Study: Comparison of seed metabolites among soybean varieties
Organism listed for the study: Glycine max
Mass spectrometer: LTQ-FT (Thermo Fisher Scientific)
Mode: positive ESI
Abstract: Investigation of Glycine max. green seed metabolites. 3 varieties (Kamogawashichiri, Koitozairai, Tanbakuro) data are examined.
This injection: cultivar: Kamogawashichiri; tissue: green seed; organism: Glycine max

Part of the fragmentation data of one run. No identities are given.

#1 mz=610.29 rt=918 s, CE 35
397.23 | 100; 448.31 | 96; 398.22 | 25; 449.30 | 21; 577.28 | 19; 195.18 | 16; 436.14 | 13; 365.28 | 12
368.38 | 10; 236.09 | 9; 578.43 | 8; 450.35 | 4; 592.54 | 4; 366.33 | 4

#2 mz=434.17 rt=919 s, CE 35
128.10 | 100; 129.15 | 6

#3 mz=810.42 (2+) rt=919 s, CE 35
736.64 | 100; 679.78 | 33; 680.43 | 31; 666.01 | 19; 722.71 | 19; 737.56 | 18; 1164.56 | 18; 788.09 | 17
1165.61 | 15; 681.08 | 12; 727.67 | 9; 1065.54 | 9; 793.57 | 9; 1221.63 | 8

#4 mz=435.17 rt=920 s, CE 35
128.17 | 100; 129.09 | 7

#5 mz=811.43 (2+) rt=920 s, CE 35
737.06 | 100; 680.10 | 96; 736.41 | 93; 788.09 | 35; 1164.58 | 31; 681.10 | 29; 666.15 | 28; 722.62 | 25
1165.60 | 16; 1065.48 | 15; 1221.60 | 14; 667.00 | 11; 738.04 | 11; 727.70 | 10

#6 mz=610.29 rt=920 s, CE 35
397.29 | 100; 448.31 | 87; 398.39 | 22; 577.32 | 21; 449.33 | 21; 195.16 | 15; 436.21 | 13; 368.21 | 12
578.31 | 10; 365.33 | 9; 236.18 | 8; 366.41 | 5; 437.18 | 4; 450.33 | 4

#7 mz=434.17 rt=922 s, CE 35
128.10 | 100; 129.17 | 9

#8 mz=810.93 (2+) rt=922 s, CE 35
736.62 | 100; 680.07 | 56; 1164.60 | 20; 737.57 | 20; 722.65 | 15; 681.04 | 13; 787.83 | 11; 1165.58 | 10
666.58 | 9; 665.83 | 9; 788.60 | 9; 793.19 | 8; 1065.58 | 8; 1221.64 | 8

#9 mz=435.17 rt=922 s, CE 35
128.07 | 100; 129.06 | 7

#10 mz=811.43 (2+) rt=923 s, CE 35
680.11 | 100; 737.10 | 100; 736.33 | 98; 1164.62 | 35; 788.14 | 33; 723.00 | 28; 681.07 | 26; 1165.51 | 22
665.92 | 18; 666.66 | 15; 722.38 | 14; 1065.50 | 13; 738.09 | 13; 1221.62 | 12

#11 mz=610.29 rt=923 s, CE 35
397.26 | 100; 448.27 | 92; 398.26 | 26; 449.28 | 24; 577.28 | 20; 195.12 | 14; 436.24 | 13; 365.31 | 12
368.24 | 11; 236.19 | 9; 578.32 | 9; 396.38 | 7; 366.38 | 5; 395.47 | 5

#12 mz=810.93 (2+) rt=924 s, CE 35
736.61 | 100; 680.09 | 66; 1164.54 | 22; 737.58 | 19; 722.70 | 18; 666.01 | 15; 1165.53 | 13; 787.95 | 13
681.05 | 10; 788.62 | 8; 1065.54 | 8; 1222.64 | 8; 1221.62 | 8; 727.96 | 6

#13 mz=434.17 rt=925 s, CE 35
128.12 | 100; 129.14 | 5; 287.23 | 4; 416.28 | 3; 415.20 | 2

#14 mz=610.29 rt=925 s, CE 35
448.25 | 100; 397.23 | 100; 398.27 | 26; 577.36 | 25; 449.29 | 20; 195.22 | 18; 365.41 | 14; 436.18 | 11
368.34 | 8; 578.34 | 8; 236.22 | 7; 366.33 | 6; 450.30 | 5; 395.24 | 4

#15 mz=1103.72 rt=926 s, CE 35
665.30 | 100; 1043.48 | 36; 666.35 | 36; 647.32 | 22; 1044.45 | 18; 485.50 | 15; 1083.62 | 14; 607.39 | 13
1084.76 | 12; 648.35 | 9; 891.85 | 9; 892.45 | 8; 1045.45 | 8; 486.45 | 8

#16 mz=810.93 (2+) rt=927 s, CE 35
680.11 | 100; 736.36 | 94; 737.10 | 87; 666.14 | 29; 722.60 | 27; 1164.55 | 27; 787.89 | 20; 681.12 | 18
1165.55 | 18; 1221.59 | 15; 1065.64 | 14; 788.64 | 14; 793.62 | 13; 667.09 | 8

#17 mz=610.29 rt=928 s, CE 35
397.22 | 100; 448.24 | 96; 577.32 | 25; 398.29 | 24; 449.23 | 22; 365.24 | 14; 195.23 | 14; 436.23 | 13
368.27 | 10; 236.18 | 9; 578.41 | 7; 450.31 | 5; 434.17 | 4; 174.15 | 4

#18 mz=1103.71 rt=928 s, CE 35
665.29 | 100; 1043.46 | 34; 666.38 | 31; 1083.54 | 27; 1044.55 | 24; 647.43 | 23; 1084.61 | 21; 892.33 | 16
485.37 | 12; 607.35 | 11; 648.37 | 11; 486.36 | 10; 893.42 | 9; 1045.79 | 8

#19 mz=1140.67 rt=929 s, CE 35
1081.66 | 100; 1082.68 | 49; 1121.65 | 32; 1083.71 | 27; 1122.81 | 19; 1123.60 | 9; 1084.77 | 6; 1010.56 | 4
914.52 | 3; 1053.88 | 2

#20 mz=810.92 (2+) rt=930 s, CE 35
680.08 | 100; 736.34 | 94; 737.10 | 87; 1164.50 | 28; 722.67 | 26; 788.07 | 23; 666.52 | 21; 1165.64 | 20
681.00 | 19; 727.69 | 13; 1065.51 | 13; 665.84 | 13; 1222.66 | 11; 1221.58 | 9

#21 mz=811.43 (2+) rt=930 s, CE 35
736.65 | 100; 680.10 | 53; 737.53 | 26; 1164.59 | 18; 666.12 | 16; 788.17 | 16; 722.71 | 15; 1165.64 | 12
681.11 | 10; 1221.62 | 9; 1065.53 | 9; 793.36 | 7; 789.05 | 6; 794.10 | 5

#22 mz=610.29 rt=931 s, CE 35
397.18 | 100; 448.26 | 91; 449.24 | 21; 577.38 | 21; 398.27 | 20; 195.24 | 16; 365.30 | 14; 436.27 | 13
368.34 | 10; 236.29 | 7; 578.32 | 6; 450.31 | 4; 395.24 | 4; 399.36 | 4

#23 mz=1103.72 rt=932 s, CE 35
665.34 | 100; 666.37 | 39; 1043.52 | 35; 1044.48 | 21; 1083.65 | 21; 647.32 | 20; 1084.65 | 19; 485.38 | 15
892.43 | 14; 1045.56 | 10; 607.34 | 10; 648.41 | 9; 667.35 | 9; 893.33 | 8

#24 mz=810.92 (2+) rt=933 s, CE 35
736.63 | 100; 680.60 | 35; 679.85 | 34; 1164.62 | 23; 737.60 | 21; 722.73 | 14; 788.59 | 13; 665.93 | 12
1165.61 | 12; 787.93 | 10; 666.64 | 9; 793.06 | 9; 1221.60 | 8; 1065.46 | 8

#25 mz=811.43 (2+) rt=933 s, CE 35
736.61 | 100; 680.07 | 56; 737.62 | 21; 1164.53 | 18; 666.23 | 15; 788.09 | 15; 681.07 | 15; 722.69 | 13
1165.64 | 10; 793.25 | 10; 1221.65 | 7; 1065.65 | 7; 789.09 | 6; 1222.63 | 6

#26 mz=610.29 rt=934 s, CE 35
397.28 | 100; 448.28 | 94; 577.31 | 26; 449.32 | 23; 398.41 | 21; 436.26 | 16; 365.17 | 15; 195.14 | 15
368.33 | 10; 236.13 | 9; 578.36 | 5; 224.25 | 4; 450.21 | 4; 592.45 | 4

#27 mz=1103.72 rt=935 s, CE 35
665.35 | 100; 666.32 | 48; 1043.46 | 34; 1044.44 | 30; 647.39 | 25; 1083.52 | 23; 486.39 | 19; 892.36 | 14
1084.73 | 11; 485.31 | 11; 607.30 | 9; 648.38 | 8; 667.31 | 8; 504.18 | 8

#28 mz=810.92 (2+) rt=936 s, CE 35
736.63 | 100; 680.56 | 33; 679.87 | 31; 666.07 | 22; 1164.65 | 20; 722.63 | 20; 737.50 | 19; 788.07 | 16
1165.66 | 11; 793.52 | 9; 1221.69 | 9; 1065.60 | 8; 1222.65 | 7; 1066.49 | 6

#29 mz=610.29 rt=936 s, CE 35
397.36 | 100; 448.31 | 99; 577.33 | 26; 398.34 | 26; 449.28 | 22; 195.15 | 19; 365.16 | 17; 436.21 | 13
368.30 | 11; 396.49 | 10; 236.18 | 8; 578.36 | 7; 366.29 | 6; 395.26 | 5

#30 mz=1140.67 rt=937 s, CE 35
1081.69 | 100; 1082.61 | 49; 1121.66 | 40; 1083.63 | 27; 1122.68 | 16; 1123.77 | 16; 1111.59 | 5; 1053.63 | 5
1084.65 | 4; 1124.79 | 4; 1055.02 | 3

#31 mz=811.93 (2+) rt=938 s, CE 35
736.66 | 100; 679.89 | 33; 680.59 | 26; 737.57 | 21; 1164.57 | 17; 788.16 | 16; 722.67 | 14; 666.16 | 12
1165.57 | 10; 1065.58 | 8; 1221.55 | 7; 1222.69 | 7; 789.01 | 6; 727.70 | 5

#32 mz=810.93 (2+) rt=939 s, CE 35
736.62 | 100; 680.51 | 39; 679.90 | 27; 666.35 | 18; 1164.54 | 18; 737.61 | 17; 722.68 | 17; 1165.60 | 12
1221.62 | 11; 788.67 | 10; 1065.53 | 9; 793.74 | 8; 787.79 | 7; 792.92 | 6

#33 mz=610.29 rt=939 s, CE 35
397.23 | 100; 448.26 | 95; 398.26 | 22; 449.28 | 21; 577.35 | 19; 195.12 | 15; 436.20 | 13; 365.28 | 12
368.16 | 11; 236.17 | 8; 578.45 | 8; 366.39 | 5; 592.39 | 4; 196.19 | 3

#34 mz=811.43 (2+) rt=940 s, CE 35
736.66 | 100; 680.02 | 55; 737.61 | 24; 1164.56 | 18; 788.14 | 17; 681.01 | 16; 666.06 | 15; 1165.57 | 12
723.07 | 10; 722.35 | 8; 793.68 | 8; 1221.62 | 7; 1065.42 | 7; 1222.55 | 6

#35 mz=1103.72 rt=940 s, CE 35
665.30 | 100; 666.39 | 33; 1043.45 | 25; 1083.70 | 23; 1044.53 | 20; 647.26 | 15; 485.28 | 13; 892.40 | 12
486.26 | 10; 607.36 | 8; 1084.73 | 8; 648.31 | 6; 667.37 | 5; 893.49 | 5

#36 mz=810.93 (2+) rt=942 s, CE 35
736.63 | 100; 680.03 | 61; 1164.60 | 23; 737.58 | 22; 722.79 | 21; 666.03 | 18; 1165.55 | 14; 680.85 | 13
1221.70 | 13; 787.94 | 10; 788.71 | 10; 1065.49 | 10; 793.06 | 7; 666.86 | 7

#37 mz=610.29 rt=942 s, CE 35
397.28 | 100; 448.28 | 96; 449.29 | 28; 577.25 | 27; 398.28 | 27; 195.15 | 21; 436.16 | 15; 365.16 | 11
236.11 | 9; 368.23 | 8; 578.41 | 8; 366.39 | 5; 399.24 | 5; 450.38 | 5

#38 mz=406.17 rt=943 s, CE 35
259.18 | 100; 260.28 | 12; 277.12 | 7; 388.14 | 4

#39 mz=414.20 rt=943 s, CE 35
397.00 | 100; 379.04 | 19; 281.24 | 3; 345.91 | 2

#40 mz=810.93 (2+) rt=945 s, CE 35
680.14 | 100; 737.11 | 89; 736.33 | 85; 666.14 | 29; 722.64 | 26; 788.07 | 26; 1164.64 | 24; 1165.63 | 20
681.10 | 18; 1221.59 | 15; 793.61 | 14; 728.09 | 11; 1222.73 | 10; 1065.55 | 10

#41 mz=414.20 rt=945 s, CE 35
396.90 | 100; 379.16 | 25; 403.49 | 2; 346.04 | 2

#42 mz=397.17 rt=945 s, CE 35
378.99 | 100; 307.03 | 11; 361.08 | 10; 259.17 | 2

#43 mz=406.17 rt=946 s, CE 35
259.14 | 100; 260.12 | 12; 277.12 | 8; 388.19 | 4

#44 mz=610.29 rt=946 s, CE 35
448.28 | 100; 397.32 | 86; 577.34 | 28; 398.31 | 25; 449.33 | 22; 195.14 | 19; 436.24 | 13; 396.67 | 12
368.29 | 11; 365.27 | 11; 578.45 | 7; 236.28 | 7; 366.38 | 5; 450.35 | 4

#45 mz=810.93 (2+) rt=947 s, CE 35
736.66 | 100; 680.62 | 44; 679.82 | 37; 737.56 | 23; 666.05 | 19; 1164.59 | 18; 788.16 | 16; 722.70 | 15
1165.61 | 11; 1221.62 | 11; 793.65 | 9; 1065.59 | 8; 1066.56 | 7; 1166.58 | 6

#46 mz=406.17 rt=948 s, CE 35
259.20 | 100; 260.27 | 11; 277.15 | 9; 388.25 | 3

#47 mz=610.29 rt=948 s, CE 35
448.27 | 100; 397.31 | 94; 398.33 | 26; 577.27 | 23; 449.37 | 22; 195.07 | 14; 365.21 | 13; 436.28 | 12
368.21 | 12; 396.53 | 10; 578.33 | 8; 236.23 | 6; 366.28 | 5; 434.38 | 4

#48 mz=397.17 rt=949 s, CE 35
379.07 | 100; 361.20 | 25; 307.02 | 8; 360.50 | 4; 353.42 | 4; 332.17 | 4; 379.91 | 4; 162.90 | 3
322.52 | 3; 370.69 | 2; 323.59 | 2; 331.29 | 2

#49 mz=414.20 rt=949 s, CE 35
396.92 | 100; 378.98 | 24; 396.31 | 14; 346.06 | 5; 379.71 | 4; 397.85 | 3; 405.75 | 3; 345.12 | 2
347.39 | 2; 349.27 | 2; 272.80 | 2

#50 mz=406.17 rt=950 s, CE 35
259.14 | 100; 260.17 | 12; 277.10 | 10; 388.16 | 2

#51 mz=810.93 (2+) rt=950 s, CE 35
736.64 | 100; 680.07 | 66; 737.60 | 22; 788.13 | 20; 666.11 | 19; 1164.50 | 17; 1165.52 | 14; 722.60 | 12
681.09 | 11; 1065.47 | 8; 1221.64 | 8; 793.75 | 6; 1066.51 | 5; 667.05 | 5

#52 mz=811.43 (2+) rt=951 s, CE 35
736.64 | 100; 679.81 | 28; 680.50 | 28; 1164.57 | 18; 737.59 | 18; 788.12 | 16; 722.57 | 13; 1165.63 | 12
666.59 | 10; 1221.73 | 9; 665.88 | 8; 1065.54 | 8; 788.97 | 6; 727.66 | 6

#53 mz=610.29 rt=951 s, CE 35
448.29 | 100; 397.31 | 91; 449.32 | 30; 577.31 | 27; 398.28 | 26; 195.08 | 16; 365.20 | 14; 436.13 | 13
368.27 | 11; 396.53 | 10; 578.30 | 8; 236.19 | 7; 366.39 | 6; 399.33 | 3

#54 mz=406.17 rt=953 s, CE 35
259.14 | 100; 260.17 | 10; 277.14 | 9; 388.25 | 2

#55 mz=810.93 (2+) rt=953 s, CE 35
680.07 | 100; 737.10 | 97; 736.38 | 96; 1164.47 | 33; 722.76 | 25; 788.19 | 25; 665.88 | 24; 1165.60 | 18
1221.59 | 17; 681.03 | 17; 666.70 | 14; 793.19 | 13; 738.02 | 12; 1065.59 | 11

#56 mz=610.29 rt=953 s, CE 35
397.30 | 100; 448.30 | 94; 449.32 | 26; 398.30 | 22; 577.34 | 22; 195.12 | 14; 436.28 | 13; 365.26 | 11
368.31 | 10; 578.31 | 8; 236.20 | 8; 396.41 | 6; 395.32 | 6; 366.27 | 4

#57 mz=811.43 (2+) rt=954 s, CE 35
736.63 | 100; 680.10 | 60; 737.63 | 22; 1164.64 | 17; 666.09 | 15; 681.27 | 12; 722.70 | 12; 793.22 | 11
1165.64 | 11; 787.89 | 10; 788.61 | 9; 727.84 | 8; 1065.54 | 8; 1221.65 | 6

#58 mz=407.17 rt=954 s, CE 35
259.17 | 100; 260.20 | 13; 277.15 | 12; 261.27 | 5; 317.23 | 2

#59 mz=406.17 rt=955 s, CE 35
259.21 | 100; 260.17 | 12; 277.14 | 9

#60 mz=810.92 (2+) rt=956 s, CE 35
680.17 | 100; 737.06 | 99; 736.39 | 87; 1164.60 | 33; 722.61 | 32; 788.16 | 27; 1165.58 | 23; 666.17 | 22
681.12 | 18; 1065.44 | 16; 793.36 | 16; 1221.69 | 12; 727.70 | 10; 1066.51 | 9
